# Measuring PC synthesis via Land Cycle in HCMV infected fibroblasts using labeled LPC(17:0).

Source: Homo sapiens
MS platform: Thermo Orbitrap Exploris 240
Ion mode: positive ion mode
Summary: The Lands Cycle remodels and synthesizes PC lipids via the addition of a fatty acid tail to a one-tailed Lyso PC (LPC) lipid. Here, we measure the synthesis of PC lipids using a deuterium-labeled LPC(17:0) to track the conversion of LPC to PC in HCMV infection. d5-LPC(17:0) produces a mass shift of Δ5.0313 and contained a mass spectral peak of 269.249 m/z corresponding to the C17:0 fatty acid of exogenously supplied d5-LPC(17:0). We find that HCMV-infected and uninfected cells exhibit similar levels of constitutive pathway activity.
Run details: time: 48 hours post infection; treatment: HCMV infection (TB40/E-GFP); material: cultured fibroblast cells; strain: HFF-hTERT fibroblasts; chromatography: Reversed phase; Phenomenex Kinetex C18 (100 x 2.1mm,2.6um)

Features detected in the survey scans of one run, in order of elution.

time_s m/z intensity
567 736.6600 6.2e4
568 660.6653 1.1e5
568 768.7219 9.5e4
568 814.6678 9.1e4
568 685.6327 8.7e4
568 780.7071 8.4e4
569 696.6133 1.5e5
569 684.6284 1.2e5
569 678.6756 1.1e5
569 385.3466 1.0e5
570 765.7800 7.7e4
571 980.2771 6.0e5
571 646.6494 3.5e5
571 664.6602 3.2e5
571 686.6423 1.6e5
572 846.6940 1.1e5
572 842.2445 9.0e4
574 855.7023 6.5e4
575 703.5844 6.9e5
575 768.7069 2.6e5
575 537.4877 1.4e5
575 719.5580 1.0e5
575 510.4597 8.6e4
576 608.5976 4.2e5
576 324.3260 1.4e5
576 630.5793 1.1e5
576 709.7177 2.9e5
576 854.6993 1.3e5
576 695.7020 6.0e4
577 974.7175 7.1e4
577 369.3516 6.7e4
579 872.7092 6.5e5
579 858.6934 1.1e5
579 699.5955 7.7e4
580 830.6995 1.2e5
581 946.7253 7.5e4
582 880.7147 1.2e5
582 831.7028 6.6e4
583 898.7247 5.6e5
583 923.7282 1.2e5
583 856.7152 7.6e4
584 678.6755 4.7e5
584 660.6652 4.5e5
584 700.6573 2.8e5
584 779.7956 1.2e5
586 920.3099 3.2e5
586 922.7249 2.2e5
586 880.2526 1.0e5
586 878.7546 9.4e4
587 899.7281 3.0e5
588 906.7300 6.0e4
589 768.7068 5.5e5
589 740.6758 4.5e5
589 509.4563 4.1e5
589 719.5582 2.0e5
589 780.7068 1.2e5
589 628.6026 7.8e4
589 857.7182 6.7e4
589 367.3359 6.0e4
590 1054.2958 5.5e5
590 537.4877 3.2e5
590 675.5891 1.8e5
590 670.6338 1.0e5
590 725.6390 9.7e4
590 589.5165 9.2e4
590 771.5713 7.4e4
590 209.1172 4.3e5
590 584.5611 2.1e5
590 635.5970 2.1e5
590 754.7275 1.3e5
590 668.6549 9.6e4
593 451.4873 6.5e4
594 685.4147 6.4e4
594 948.7409 6.1e4
595 760.6441 6.0e4
597 724.6445 9.6e4
598 748.5271 8.9e4
599 915.7637 1.1e5
601 724.5271 2.2e5
601 1002.7487 1.4e5
601 924.7409 7.5e4
603 679.6019 9.8e4
604 209.1172 4.4e5
604 750.5425 1.8e5
604 1443.0063 6.8e4
605 994.3291 1.6e5
605 537.4877 1.0e5
605 766.7063 8.7e4
605 1028.7641 8.5e4
606 727.6636 7.5e5
606 731.6155 3.8e5
606 796.7381 1.5e5
607 901.7436 2.4e5
607 383.3309 1.1e5
607 687.5682 6.1e4
607 1444.0099 6.1e4
608 1128.3149 5.3e5
608 874.7254 1.3e5
608 632.5375 8.7e4
608 604.6027 6.8e4
611 630.6181 3.0e5
612 1423.9618 7.7e4
612 875.7283 7.2e4
612 902.7465 7.2e4
613 952.7739 7.8e4
615 900.7405 3.9e5
615 926.7561 1.3e5
615 1419.0061 1.2e5
617 698.6647 8.6e4
618 731.6154 7.1e5
618 796.7381 4.1e5
618 768.7068 2.6e5
618 537.4877 1.7e5
618 702.5431 1.1e5
618 747.5894 1.0e5
618 808.7380 9.3e4
618 663.6282 8.8e4
618 927.7594 8.6e4
618 703.6206 8.2e4
618 753.6701 7.1e4
618 1469.0215 6.2e4
618 782.7590 6.0e4
618 1445.0216 2.0e5
618 1449.9771 1.1e5
618 565.5188 8.1e4
618 912.7637 6.4e4
619 612.5923 2.8e5
619 617.5475 9.9e4
619 696.6860 7.9e4
619 311.2944 6.8e4
620 724.6809 6.4e4
623 209.1171 4.3e5
624 989.7827 1.0e5
624 1069.3495 8.4e4
624 1068.3484 7.0e4
625 752.5579 1.4e5
625 479.5185 1.1e5
625 1475.9925 9.2e4
625 1030.7801 8.2e4
626 1202.3336 4.3e5
627 1471.0371 1.5e5
627 1476.9958 7.7e4
627 738.6604 6.8e4
628 1421.0213 6.9e4
629 812.6543 2.4e5
629 896.7478 1.7e5
629 655.5658 1.2e5
629 882.7311 7.1e4
630 795.6275 8.3e4
633 681.5811 1.3e5
633 1473.9745 7.7e4
634 1447.0372 2.2e5
635 1451.9923 1.5e5
635 764.6755 7.6e4
635 1454.0014 6.5e4
636 632.6338 1.4e5
636 914.7791 6.1e4
637 660.5690 2.4e5
637 665.5244 1.1e5
637 744.6629 9.6e4
637 1026.7920 8.7e4
637 759.6467 1.5e5
637 1430.0101 6.5e4
637 1497.0526 6.3e4
638 1452.9962 1.2e5
640 1498.0567 7.4e4
641 1473.0526 2.1e5
641 1478.0083 1.1e5
641 1499.9906 6.3e4
642 209.1172 4.5e5
643 1277.3542 5.5e5
643 1276.3534 4.1e5
643 726.6964 8.4e4
643 928.7721 7.5e4
645 759.6464 3.0e5
645 796.7380 1.6e5
645 1423.0369 8.3e4
646 824.7694 2.0e5
647 740.6758 1.8e5
647 1499.0680 7.7e4
647 1424.0402 7.1e4
648 1063.8019 7.2e4
650 209.1172 4.2e5
653 1450.0552 6.1e4
654 892.7375 2.7e5
654 976.8317 1.7e5
654 897.6929 7.4e4
655 766.6910 1.7e5
655 1481.0277 6.8e4
656 1475.0683 1.4e5
656 850.7847 1.2e5
658 1480.0235 8.4e4
659 1100.8110 8.7e4
660 1350.3723 2.9e5
664 792.7067 1.7e5
664 876.8004 1.3e5
666 441.2977 7.5e4
668 787.6918 7.7e4
669 780.7067 1.3e5
669 1138.3200 9.0e4
670 964.8315 2.7e5
670 921.7642 8.6e4
670 819.7258 7.7e4
670 950.8159 6.2e4
671 899.7085 6.2e5
671 915.6822 1.5e5
671 936.8004 1.2e5
671 472.2175 7.6e4
671 591.5108 7.2e4
672 820.7745 8.4e4
673 782.7225 5.2e5
673 209.1172 4.9e5
673 786.6000 3.8e5
673 866.8161 2.8e5
673 761.5877 2.4e5
673 787.6781 1.2e5
673 810.5996 8.6e4
673 808.5832 8.3e4
673 812.6156 7.1e4
673 921.8943 6.1e4
674 818.7224 1.1e5
674 863.6898 6.6e5
674 885.6717 6.4e5
674 950.7950 5.1e5
674 768.7067 4.3e5
674 852.8003 3.7e5
674 922.7634 3.1e5
674 907.7272 2.3e5
674 902.8161 1.2e5
674 773.6621 1.1e5
674 901.6458 1.0e5
674 936.7788 1.0e5
674 962.7950 6.4e4
675 806.7223 1.2e5
676 1425.3914 4.1e5
676 1424.3907 2.8e5
676 844.7376 1.4e5
676 641.5264 1.3e5
677 850.8211 9.3e4
677 642.5299 9.0e4
678 720.6648 1.7e5
678 617.5264 1.4e5
678 636.5712 9.6e4
679 209.1171 5.1e5
679 278.2453 1.7e5
680 1176.3286 6.6e4
681 794.7223 6.8e5
681 799.6777 1.8e5
682 878.8158 4.7e5
682 868.7375 1.7e5
682 864.8002 1.1e5
682 836.7689 9.6e4
683 569.3665 8.0e4
683 497.3816 8.6e4
684 954.8474 7.1e5
684 875.7085 3.8e5
684 912.8007 8.6e4
684 891.6826 8.2e4
684 521.3666 6.8e4
684 926.8157 6.2e4
685 413.2662 7.3e5
685 940.8280 1.9e5
686 904.8314 5.1e5
686 890.8158 1.4e5
686 862.7845 7.2e4
686 516.3318 6.2e4
687 825.6932 2.2e5
687 845.7407 8.9e4
687 832.7376 8.9e4
687 1034.7990 6.0e4
688 938.8154 6.6e5
688 917.6979 5.6e5
688 923.7794 4.0e5
688 905.8347 3.4e5
688 952.8315 2.5e5
688 866.8159 2.0e5
688 968.7688 1.4e5
688 460.3057 8.6e4
688 599.5031 7.5e4
688 969.7116 7.1e4
688 431.2427 6.1e4
690 715.6131 1.4e5
690 1213.3390 1.0e5
690 503.3560 9.2e4
690 1213.8379 6.7e4
690 1212.3385 6.5e4
690 874.7848 5.9e4
691 709.5314 4.7e5
691 758.6801 4.4e5
691 730.6491 3.4e5
691 770.6793 1.4e5
691 744.6646 1.0e5
691 671.5757 1.0e5
691 916.8296 9.0e4
692 1499.4106 3.8e5
692 1498.4091 2.1e5
692 924.8364 1.3e5
692 917.8348 1.2e5
692 702.6179 7.8e4
692 631.5421 1.1e5
692 944.7693 8.6e4
692 888.8005 7.5e4
693 808.7379 3.5e5
693 414.2695 2.1e5
693 813.6942 8.3e4
693 925.7238 7.3e4
693 994.7847 6.5e4
693 405.2101 6.2e4
694 851.7086 2.0e5
695 846.7532 7.0e5
695 930.8471 4.5e5
695 892.8315 2.3e5
695 920.7686 2.1e5
696 370.3548 7.3e5
696 638.5868 6.0e5
696 659.5160 2.6e5
696 708.6648 2.4e5
696 1264.0960 1.5e5
696 680.6335 1.5e5
696 1004.8628 1.0e5
696 724.5267 1.0e5
696 1132.8634 7.4e4
697 664.6024 4.4e5
697 669.5577 3.8e5
697 970.7847 1.8e5
697 502.2927 9.2e4
697 734.6803 8.7e4
697 1054.8786 8.0e4
697 685.5316 7.4e4
697 1033.8183 6.4e4
697 749.6991 2.5e5
697 848.8053 2.5e5
697 949.9258 1.9e5
697 507.3655 7.5e4
697 442.2951 7.0e4
697 551.3560 6.1e4
699 894.8479 1.4e5
699 750.5426 8.3e4
699 815.7095 6.5e4
700 834.7534 3.8e5
700 839.7086 7.8e4
700 992.8627 7.0e4
700 908.7688 6.8e4
701 914.8157 4.4e5
701 801.6935 3.9e5
701 893.6979 3.7e5
701 748.6958 3.7e5
701 928.8311 2.0e5
701 838.7844 1.4e5
701 852.7998 1.0e5
701 1030.8777 6.4e4
701 866.8157 3.0e5
701 918.8471 2.4e5
701 707.5733 1.0e5
701 546.3596 6.6e4
702 698.6803 6.4e5
702 1216.0948 4.2e5
702 702.6177 2.1e5
702 835.7568 2.0e5
702 635.5160 1.8e5
702 946.7845 1.4e5
702 900.8357 1.1e5
702 656.6332 8.5e4
702 700.2517 7.6e4
702 997.8034 7.5e4
703 1316.1271 7.6e5
703 1311.1716 3.3e5
703 614.5867 3.1e5
703 1211.1386 1.8e5
703 703.6211 1.8e5
703 878.8514 1.2e5
703 243.2107 1.1e5
703 257.2263 1.1e5
703 684.6646 9.8e4
703 467.1652 8.0e4
703 599.5030 7.0e4
703 962.7021 6.3e4
703 681.4831 6.2e4
704 697.5911 6.9e5
704 770.6797 6.2e5
704 787.5602 2.8e5
704 770.6434 1.8e5
704 1104.8943 1.7e5
704 777.5315 1.4e5
704 804.5502 1.1e5
704 312.3260 6.3e4
705 1416.1580 7.1e5
705 796.6956 4.8e5
705 728.6333 3.2e5
705 884.7687 1.4e5
705 536.1652 1.2e5
705 726.6175 1.1e5
705 521.3665 9.6e4
705 258.2701 9.3e4
705 489.4152 8.8e4
705 762.2169 8.4e4
705 952.8466 8.2e4
705 738.5470 8.0e4
705 1433.1348 7.6e4
705 420.2188 7.1e4
